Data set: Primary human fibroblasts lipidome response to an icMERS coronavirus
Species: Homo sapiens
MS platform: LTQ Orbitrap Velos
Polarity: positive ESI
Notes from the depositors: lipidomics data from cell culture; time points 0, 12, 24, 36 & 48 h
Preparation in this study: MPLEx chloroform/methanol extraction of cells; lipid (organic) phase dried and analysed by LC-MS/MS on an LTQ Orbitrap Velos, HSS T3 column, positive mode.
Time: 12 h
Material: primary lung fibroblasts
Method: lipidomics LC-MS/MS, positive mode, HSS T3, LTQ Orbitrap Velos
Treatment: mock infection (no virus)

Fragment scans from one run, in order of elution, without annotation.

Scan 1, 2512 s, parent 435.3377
417.443(100) / 291.199(64) /
277.186(54) / 127.146(48) /
276.186(47) / 290.157(45) /
141.152(43) / 128.106(38) /
85.062(37) / 275.163(33) /
377.334(33) / 142.159(29) /
399.435(25) / 289.162(22) /
323.018(20) / 308.269(19) /
375.277(19) / 295.233(17)

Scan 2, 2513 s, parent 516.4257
499.590(100) / 460.526(30) /
405.497(27) / 458.463(13) /
453.325(10) / 429.710(9) /
278.243(8) / 232.242(8) /
430.452(8) / 440.417(7) /
480.180(7) / 264.220(7) /
221.123(7) / 389.354(6) /
321.397(6) / 396.401(6) /
459.357(5) / 482.682(5)

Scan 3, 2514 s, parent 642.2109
593.142(100) / 371.146(95) /
445.155(42) / 355.171(36) /
624.655(24) / 584.496(20) /
607.350(17) / 577.284(12) /
557.511(11) / 625.720(10) /
566.468(9) / 541.546(9) /
623.696(9) / 429.118(9) /
495.424(8) / 595.691(8) /
223.107(8) / 558.871(7)

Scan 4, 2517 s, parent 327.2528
126.989(100) / 268.259(97) /
128.081(61) / 253.014(56) /
311.246(30) / 251.994(28) /
310.096(28) / 298.330(27) /
251.035(26) / 254.238(26) /
283.175(16) / 286.291(7) /
199.112(6) / 165.183(5) /
142.054(5) / 266.318(5) /
256.241(5) / 264.315(4)

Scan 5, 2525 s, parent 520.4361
503.364(100) / 502.490(72) /
485.466(14) / 460.405(9) /
463.921(7) / 423.463(6) /
512.034(6) / 462.425(6) /
267.107(6) / 459.742(5) /
417.270(4) / 467.746(4) /
444.126(4) / 405.336(4) /
343.279(3) / 200.124(3) /
396.467(3) / 477.804(3)

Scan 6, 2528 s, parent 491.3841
473.451(100) / 433.455(17) /
472.779(15) / 446.346(11) /
474.439(10) / 417.283(10) /
403.188(6) / 482.734(6) /
375.216(6) / 483.459(6) /
449.551(5) / 455.466(5) /
401.469(5) / 222.093(5) /
321.257(5) / 373.421(5) /
239.250(4) / 365.236(4)

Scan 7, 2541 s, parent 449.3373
431.465(100) / 151.163(17) /
391.416(13) / 432.451(13) /
123.046(10) / 413.429(10) /
393.237(9) / 165.124(9) /
309.309(8) / 323.336(7) /
403.491(6) / 275.275(6) /
389.386(5) / 197.239(5) /
290.205(5) / 139.100(5) /
207.222(4) / 291.306(4)

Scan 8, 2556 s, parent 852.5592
184.073(100) / 765.435(11) /
690.304(7) / 643.117(6) /
108.094(6) / 219.814(6) /
599.805(5)

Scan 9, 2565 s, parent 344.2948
254.277(100) / 327.249(82) /
326.264(43) / 226.139(35) /
190.907(21) / 302.328(14) /
329.408(12) / 309.357(8) /
262.884(8) / 106.090(7) /
285.126(6) / 271.815(6) /
267.068(6) / 328.326(5) /
149.058(5) / 87.070(5) /
165.142(5) / 283.288(4)

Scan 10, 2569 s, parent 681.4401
663.544(100) / 171.112(71) /
558.911(67) / 623.599(64) /
421.334(64) / 664.474(56) /
638.444(45) / 597.293(45) /
523.247(36) / 621.480(36) /
636.708(35) / 173.188(34) /
598.788(34) / 651.720(33) /
584.709(32) / 673.803(32) /
640.857(30) / 675.643(29)

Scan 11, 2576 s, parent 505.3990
351.383(100) / 130.160(90) /
289.712(72) / 209.963(70) /
123.117(65) / 193.088(65) /
380.186(64) / 373.103(64) /
132.842(59) / 217.771(58)

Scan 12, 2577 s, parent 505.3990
487.560(100) / 497.106(29) /
445.369(18) / 461.447(8) /
375.319(6) / 447.451(6) /
449.451(6) / 472.568(6) /
341.356(6) / 361.294(5) /
474.866(5) / 387.444(5) /
441.510(4) / 139.114(4) /
399.784(4) / 475.491(4) /
418.129(4) / 470.660(4)

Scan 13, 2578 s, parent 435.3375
417.483(100) / 291.285(51) /
377.435(41) / 290.202(40) /
277.193(40) / 276.251(40) /
141.057(40) / 127.033(39) /
142.183(27) / 128.134(24) /
322.981(21) / 309.309(19) /
85.102(18) / 151.102(17) /
289.315(16) / 275.199(15) /
295.275(13) / 149.997(13)

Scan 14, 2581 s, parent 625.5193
625.524(100) / 339.289(73) /
95.085(56) / 119.086(38) /
109.101(35) / 121.101(30) /
133.101(27) / 91.054(26) /
131.085(25) / 105.070(24) /
93.070(24) / 97.101(19) /
147.117(19) / 145.101(18) /
203.179(18) / 117.070(16) /
135.117(16) / 107.085(15)

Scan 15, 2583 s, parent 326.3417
251.013(100) / 309.226(36) /
308.198(27) / 266.097(16) /
283.205(14) / 132.126(13) /
155.123(11) / 291.338(9) /
267.296(8) / 175.032(8) /
208.226(7) / 281.232(6) /
147.964(5) / 112.029(5) /
285.348(4) / 123.049(4) /
252.112(4) / 240.188(4)

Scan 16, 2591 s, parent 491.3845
473.435(100) / 446.455(33) /
474.397(29) / 431.360(26) /
455.466(14) / 433.377(13) /
483.258(10) / 351.395(9) /
359.421(9) / 379.466(5) /
484.690(5) / 432.022(5) /
407.182(5) / 317.271(5) /
237.179(4) / 349.354(4) /
396.326(4) / 299.047(4)

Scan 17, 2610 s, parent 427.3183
269.157(100) / 409.402(51) /
315.233(29) / 287.269(26) /
185.132(12) / 129.016(12) /
367.347(10) / 111.068(8) /
259.118(8) / 217.102(6) /
418.675(6) / 371.398(5) /
213.170(5) / 377.418(4) /
385.283(4) / 179.125(4) /
381.458(4) / 369.364(4)

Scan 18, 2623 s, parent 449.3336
431.457(100) / 309.223(81) /
308.207(43) / 141.059(39) /
142.052(27) / 85.016(27) /
329.258(24) / 291.237(23) /
290.272(20) / 307.180(18) /
143.129(14) / 413.433(14) /
289.231(12) / 99.053(8) /
167.039(8) / 405.335(7) /
383.402(7) / 86.094(6)

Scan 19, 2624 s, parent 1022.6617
1004.709(100) / 518.502(50) /
842.846(37) / 1005.582(33) /
962.510(31) / 619.616(21) /
628.450(17) / 680.772(16) /
626.567(14) / 969.908(14) /
694.552(11) / 545.557(11) /
879.548(10) / 903.717(10) /
936.610(9) / 937.700(9) /
739.692(8) / 428.801(8)

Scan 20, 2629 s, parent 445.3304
429.178(100) / 139.026(92) /
289.151(71) / 307.244(60) /
389.325(57) / 141.076(52) /
427.375(41) / 287.201(40) /
305.142(15) / 85.081(15) /
177.088(13) / 99.106(11) /
437.071(11) / 428.334(10) /
149.017(8) / 288.229(7) /
399.438(7) / 359.086(6)

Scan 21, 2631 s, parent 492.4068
448.398(100) / 475.553(14) /
447.272(12) / 437.376(9)

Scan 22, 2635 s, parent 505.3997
487.436(100) / 445.414(23) /
488.339(13) / 469.512(11) /
293.183(8) / 449.475(8) /
427.256(7) / 499.893(7) /
351.313(7) / 460.655(6) /
497.280(6) / 459.456(6) /
447.410(6) / 311.240(5) /
485.671(5) / 283.077(5) /
309.248(4) / 347.031(4)

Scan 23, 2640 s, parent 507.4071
489.404(100) / 447.329(17) /
461.416(11) / 253.036(11) /
490.523(11) / 132.045(10) /
225.041(9) / 475.550(8) /
271.035(8) / 242.994(7) /
462.349(7) / 499.512(7) /
380.387(6) / 502.046(6) /
495.352(6) / 409.396(6) /
377.394(5) / 329.365(5)

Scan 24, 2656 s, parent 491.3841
473.560(100) / 446.497(24) /
431.512(23) / 483.062(9) /
417.507(8) / 435.364(8) /
444.706(8) / 151.131(7) /
138.935(7) / 349.315(6) /
379.400(5) / 393.455(5) /
195.224(5) / 270.329(5) /
455.553(4) / 357.354(4) /
361.351(4) / 173.152(4)

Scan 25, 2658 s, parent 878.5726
791.705(100) / 737.801(55) /
287.019(43) / 861.534(32) /
463.388(23) / 693.707(21) /
420.877(19) / 802.853(18) /
860.731(17) / 702.126(17) /
265.223(16) / 846.716(14) /
412.453(14) / 563.442(13) /
820.903(13) / 636.568(12) /
679.737(11) / 763.965(11)

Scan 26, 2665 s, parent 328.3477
253.032(100) / 310.331(72) /
250.974(61) / 268.240(56) /
298.332(53) / 251.918(29) /
311.319(26) / 286.302(23) /
254.155(20) / 292.216(16) /
171.055(14) / 283.341(13) /
265.164(12) / 271.193(11) /
209.076(11) / 97.962(9) /
230.249(9) / 177.048(8)

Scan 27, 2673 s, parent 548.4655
530.579(100) / 531.510(58) /
270.230(34) / 489.485(26) /
488.418(25) / 237.248(11) /
210.182(11) / 460.936(10) /
509.829(10) / 490.471(10) /
516.591(10) / 239.233(9) /
540.591(9) / 403.369(8) /
492.532(8) / 153.132(8) /
453.027(7) / 431.877(7)

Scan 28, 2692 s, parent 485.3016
467.354(100) / 468.496(50) /
425.373(35) / 476.961(13) /
427.232(12) / 449.535(10) /
450.495(10) / 239.279(9) /
355.429(8) / 426.402(8) /
441.370(8) / 343.191(7) /
228.934(7) / 359.332(6) /
327.304(6) / 432.205(5) /
401.234(5) / 193.111(5)

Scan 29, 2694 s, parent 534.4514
517.521(100) / 516.537(88) /
498.660(25) / 478.486(19) /
525.683(18) / 447.269(18) /
449.298(18) / 474.523(16) /
464.425(14) / 199.217(14) /
473.859(13) / 307.303(12) /
489.294(11) / 502.463(11) /
515.844(11) / 499.517(11) /
526.440(11) / 239.201(10)

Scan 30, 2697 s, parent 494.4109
439.201(100) / 383.137(40) /
432.514(29) / 150.026(27) /
280.038(26) / 475.971(26) /
258.979(24) / 104.946(24) /
375.684(24) / 194.893(24) /
405.323(24) / 379.449(22)

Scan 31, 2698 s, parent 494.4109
449.373(100) / 448.289(19) /
476.498(11) / 477.484(8) /
439.255(3)

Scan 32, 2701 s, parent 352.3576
282.305(100) / 226.205(96) /
254.304(91) / 184.173(79) /
334.314(63) / 212.116(53) /
198.150(44) / 156.136(39) /
335.333(31) / 128.080(29) /
170.177(26) / 114.071(15) /
110.964(12) / 81.101(11) /
294.275(10) / 325.136(10) /
344.009(9) / 171.187(9)

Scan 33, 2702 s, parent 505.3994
487.488(100) / 469.557(30) /
488.519(20) / 445.374(18) /
447.496(17) / 390.276(9) /
448.525(9) / 477.540(8) /
475.469(8) / 299.711(8) /
318.348(7) / 331.318(7) /
415.264(7) / 330.318(6) /
413.698(6) / 449.449(5) /
220.256(5) / 193.087(5)

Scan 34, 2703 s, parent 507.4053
489.436(100) / 490.434(22) /
448.396(19) / 498.670(16) /
409.328(15) / 471.577(14) /
225.145(11) / 447.414(10) /
449.491(9) / 271.145(8) /
495.534(7) / 433.425(6) /
253.204(6) / 451.389(6) /
462.565(5) / 461.543(5) /
477.548(4) / 479.328(4)

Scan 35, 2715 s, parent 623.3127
606.203(100) / 267.220(49) /
321.988(31) / 604.713(11) /
249.311(5) / 371.092(3) /
567.526(2) / 603.432(2)

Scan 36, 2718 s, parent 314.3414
296.358(100) / 297.212(15) /
269.052(5) / 254.151(4) /
282.327(4) / 279.146(4)

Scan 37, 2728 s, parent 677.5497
184.073(100) / 185.077(29) /
186.078(14)

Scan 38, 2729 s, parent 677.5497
184.038(100) / 185.005(35) /
659.693(20) / 186.029(14)

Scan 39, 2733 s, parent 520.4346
264.175(100) / 503.534(71) /
502.527(42) / 447.476(14) /
460.327(6) / 474.761(4) /
462.460(4) / 479.515(4) /
485.560(3) / 265.071(3) /
281.101(3) / 488.468(3) /
458.556(2) / 461.455(2) /
439.318(2) / 432.655(2) /
512.027(2) / 350.377(2)

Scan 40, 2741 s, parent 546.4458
121.065(100) / 165.091(99) /
166.094(73) / 122.068(50) /
304.163(46) / 305.165(33) /
210.121(21) / 303.159(19) /
209.117(18) / 167.097(17) /
278.219(15) / 234.193(14) /
147.081(12) / 277.216(9) /
233.190(9) / 211.123(7) /
279.222(7) / 148.084(7)

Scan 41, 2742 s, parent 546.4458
304.191(100) / 305.194(78) /
303.191(49) / 529.502(8) /
447.426(5) / 528.604(4) /
165.082(4) / 209.116(3) /
166.065(3) / 417.455(2) /
210.196(2)

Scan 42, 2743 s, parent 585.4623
567.658(100) / 568.628(51) /
577.367(35) / 529.579(18) /
427.340(12) / 527.609(12) /
247.087(10) / 465.549(8) /
550.371(8) / 525.424(7) /
542.835(7) / 555.181(7) /
497.525(6) / 509.469(6) /
372.390(5) / 473.346(5) /
549.505(5) / 540.518(5)

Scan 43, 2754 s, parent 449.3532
290.174(100) / 291.134(91) /
141.020(76) / 142.052(64) /
289.214(36) / 85.064(31) /
309.170(22) / 99.026(21) /
308.203(20) / 143.031(14) /
100.056(13) / 86.054(12) /
431.404(10) / 307.202(5) /
148.991(4) / 149.916(3) /
391.380(2) / 150.942(2)

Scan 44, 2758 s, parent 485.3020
467.495(100) / 425.266(69) /
468.470(44) / 466.373(39) /
427.469(15) / 429.348(12) /
449.384(11) / 233.213(9) /
463.675(7) / 411.420(6) /
313.355(6) / 369.278(6) /
340.719(5) / 408.496(5) /
443.440(5) / 418.469(5) /
450.435(4) / 451.492(4)

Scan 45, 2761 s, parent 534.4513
516.536(100) / 517.573(62) /
474.468(16) / 447.397(15) /
476.568(15) / 490.231(8) /
423.320(8) / 446.533(7) /
265.062(7) / 479.343(7) /
307.311(6) / 489.495(6) /
435.432(6) / 477.484(5) /
350.211(5) / 498.206(5) /
180.149(4) / 473.702(4)

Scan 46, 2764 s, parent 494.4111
449.430(100) / 448.501(17) /
476.387(13) / 477.458(3) /
447.841(2) / 439.326(2)

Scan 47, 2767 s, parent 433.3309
275.229(100) / 289.104(84) /
141.101(55) / 127.082(50) /
415.464(46) / 148.967(36) /
85.072(28) / 293.269(23) /
307.155(22) / 320.958(19) /
322.959(14) / 99.013(13) /
416.417(11) / 375.450(9) /
167.124(4) / 391.384(3) /
177.157(3) / 239.182(3)

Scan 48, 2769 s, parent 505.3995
487.564(100) / 488.553(21) /
459.444(17) / 479.784(15) /
361.233(14) / 251.974(13) /
489.474(13) / 447.514(9) /
448.461(6) / 403.470(6) /
144.144(6) / 375.278(5) /
462.285(5) / 139.106(4) /
153.145(4) / 367.374(4) /
376.452(4) / 179.167(3)

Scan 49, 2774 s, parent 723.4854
184.073(100) / 185.077(11) /
538.489(10) / 409.070(7) /
108.889(6) / 375.005(6) /
169.951(6) / 113.913(5) /
438.850(5) / 421.177(5) /
625.447(5) / 261.273(5) /
116.874(5) / 490.352(5) /
291.239(4) / 95.051(4) /
106.030(4)

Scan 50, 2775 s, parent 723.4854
538.632(100) / 184.028(89) /
665.581(79) / 599.604(72) /
706.616(68) / 625.545(59) /
664.569(52) / 705.588(45) /
715.047(35) / 541.380(32) /
663.678(26) / 515.688(23) /
336.385(22) / 464.469(21) /
617.773(20) / 631.556(17) /
704.446(17) / 600.744(16)

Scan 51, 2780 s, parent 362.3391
344.180(100) / 345.331(38) /
299.046(21) / 270.313(18) /
320.372(16) / 193.040(14) /
346.276(14) / 354.276(14) /
327.358(13) / 250.058(13) /
123.002(11) / 305.216(11) /
196.085(9) / 187.085(9) /
303.305(8) / 113.013(8) /
279.318(8) / 316.207(7)

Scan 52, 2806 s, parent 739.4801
680.694(100) / 503.508(15) /
681.723(14) / 721.790(12) /
694.627(12) / 615.675(11) /
680.029(10) / 641.708(10) /
184.052(9) / 647.558(9) /
654.433(8) / 598.685(8) /
664.702(6) / 438.440(6) /
661.770(6) / 596.936(6) /
329.164(5) / 646.264(5)

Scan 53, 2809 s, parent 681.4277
513.240(100) / 569.302(77) /
537.276(29) / 591.359(25) /
625.365(21) / 535.297(21) /
593.338(19) / 647.423(17) /
481.214(13) / 457.176(10) /
495.270(9) / 439.202(5) /
479.234(5) / 681.438(3) /
649.392(2) / 184.074(2) /
551.274(2)

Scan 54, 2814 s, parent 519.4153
463.313(100) / 501.536(91) /
461.535(18) / 502.590(15) /
419.339(13) / 363.286(12) /
459.452(12) / 510.947(12) /
434.166(9) / 474.496(8) /
483.532(7) / 511.686(6) /
122.946(6) / 235.132(5) /
264.303(5) / 464.302(5) /
285.277(5) / 231.152(4)

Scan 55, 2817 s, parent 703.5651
183.983(100) / 184.974(23) /
685.616(18) / 185.977(8) /
686.719(2) / 645.551(2)

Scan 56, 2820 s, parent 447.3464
289.113(100) / 141.070(60) /
307.193(18) / 85.085(15) /
99.069(13) / 148.970(6)

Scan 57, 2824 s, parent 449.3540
290.168(100) / 291.147(98) /
141.022(61) / 142.061(56) /
289.216(37) / 85.039(23) /
431.474(20) / 308.189(20) /
99.048(19) / 309.182(19) /
143.124(13) / 86.072(10) /
100.087(9) / 149.956(8) /
149.072(7) / 307.268(5) /
430.772(4) / 150.985(3)

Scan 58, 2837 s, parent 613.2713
596.340(100) / 239.207(51) /
340.027(25) / 595.641(22) /
594.131(3)

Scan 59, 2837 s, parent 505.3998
487.577(100) / 488.538(33) /
460.475(24) / 445.491(12) /
183.111(11) / 408.469(11) /
497.604(10) / 403.375(10) /
405.339(10) / 266.328(9) /
295.367(8) / 461.531(8) /
193.196(7) / 453.831(7) /
392.957(7) / 447.665(6) /
469.497(6) / 415.038(6)

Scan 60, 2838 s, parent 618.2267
600.624(100) / 599.642(91) /
601.589(37) / 544.749(18) /
545.648(15) / 589.773(13) /
583.589(12) / 585.813(12) /
559.512(10) / 308.284(10) /
530.364(9) / 581.916(9) /
263.255(9) / 562.645(9) /
558.548(8) / 555.684(7) /
500.691(7) / 421.506(7)

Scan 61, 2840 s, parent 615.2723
598.343(100) / 597.679(43) /
239.177(37) / 342.089(17) /
241.214(11) / 240.165(11) /
340.073(7) / 596.884(6) /
341.068(6) / 595.864(3)

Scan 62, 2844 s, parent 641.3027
146.982(100) / 157.925(53) /
529.350(52) / 491.256(51) /
283.259(50) / 512.087(50) /
383.441(48) / 298.727(47) /
281.025(45) / 172.216(43) /
365.854(41) / 178.123(41) /
96.066(39) / 357.894(38)

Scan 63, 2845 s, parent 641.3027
623.547(100) / 624.703(71) /
517.632(68) / 596.423(60) /
354.406(46) / 353.426(38) /
355.334(35) / 585.740(30) /
394.444(23) / 421.409(19) /
283.277(19) / 538.701(17) /
583.716(17) / 523.616(14) /
321.272(12) / 598.471(11) /
469.558(11) / 581.731(11)

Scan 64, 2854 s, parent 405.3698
293.250(100) / 387.410(14) /
294.344(9) / 275.207(3) /
369.409(2) / 388.362(2) /
123.098(2)

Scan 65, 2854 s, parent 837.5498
654.616(100) / 184.073(59) /
778.604(36) / 652.535(22) /
146.982(14) / 309.368(6) /
432.065(6) / 801.463(6) /
767.142(6) / 255.909(5) /
348.690(5) / 725.726(5) /
651.824(5) / 275.299(5) /
342.063(5) / 109.926(5) /
368.346(5)

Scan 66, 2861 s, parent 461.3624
289.117(100) / 141.052(92) /
303.126(70) / 307.179(67) /
155.059(56) / 321.218(53) /
99.054(50) / 85.051(47) /
83.077(12) / 148.957(10) /
167.029(6) / 113.090(4) /
443.517(3) / 97.129(3) /
320.299(2)

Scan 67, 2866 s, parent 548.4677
530.424(100) / 493.263(94) /
531.553(73) / 539.992(32) /
503.615(19) / 495.456(16) /
489.464(14) / 516.617(13) /
506.436(12) / 310.352(12) /
137.126(11) / 504.502(10) /
505.525(10) / 502.971(10) /
507.552(9) / 210.140(9) /
512.757(9) / 485.454(9)

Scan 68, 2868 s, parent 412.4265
301.141(100) / 189.016(22) /
171.005(9) / 412.422(7) /
326.343(4) / 338.376(3) /
394.410(3) / 210.129(2) /
237.219(2) / 335.285(2)

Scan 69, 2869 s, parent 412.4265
395.470(100) / 301.227(84) /
394.353(71) / 377.361(45) /
352.428(30) / 167.177(15) /
351.358(10) / 382.415(9) /
366.412(8) / 324.376(7) /
310.374(7) / 239.255(7) /
334.317(7) / 281.310(6) /
299.195(6) / 342.349(6) /
171.051(6) / 338.336(6)

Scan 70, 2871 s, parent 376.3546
358.332(100) / 359.440(60) /
293.245(55) / 302.227(44) /
325.215(28) / 341.248(27) /
203.200(17) / 348.321(16) /
217.261(16) / 317.348(15) /
246.266(15) / 219.266(14) /
334.133(14) / 123.015(14) /
292.172(13) / 259.262(11) /
124.028(11) / 357.279(11)

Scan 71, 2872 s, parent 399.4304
354.375(100) / 199.072(86) /
296.294(76) / 381.388(44) /
97.101(37) / 95.085(35) /
286.315(34) / 101.059(32) /
221.974(31) / 185.179(30) /
268.135(29) / 103.044(28)

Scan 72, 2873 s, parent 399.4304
354.416(100) / 299.156(50) /
381.363(11) / 199.049(10) /
255.249(7) / 311.333(5) /
300.220(4) / 273.185(3) /
382.355(3) / 129.054(3) /
343.276(3) / 383.465(2)

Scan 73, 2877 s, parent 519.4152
501.531(100) / 502.480(17) /
500.816(17) / 463.323(14) /
474.351(13) / 461.415(12) /
393.275(12) / 387.253(9) /
483.458(9) / 473.554(8) /
407.407(7) / 459.335(7) /
421.459(7) / 475.521(6) /
311.199(6) / 376.666(5) /
349.181(5) / 490.184(4)

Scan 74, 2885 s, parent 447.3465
289.093(100) / 141.030(56) /
307.197(22) / 85.062(16) /
148.954(13) / 99.050(13)
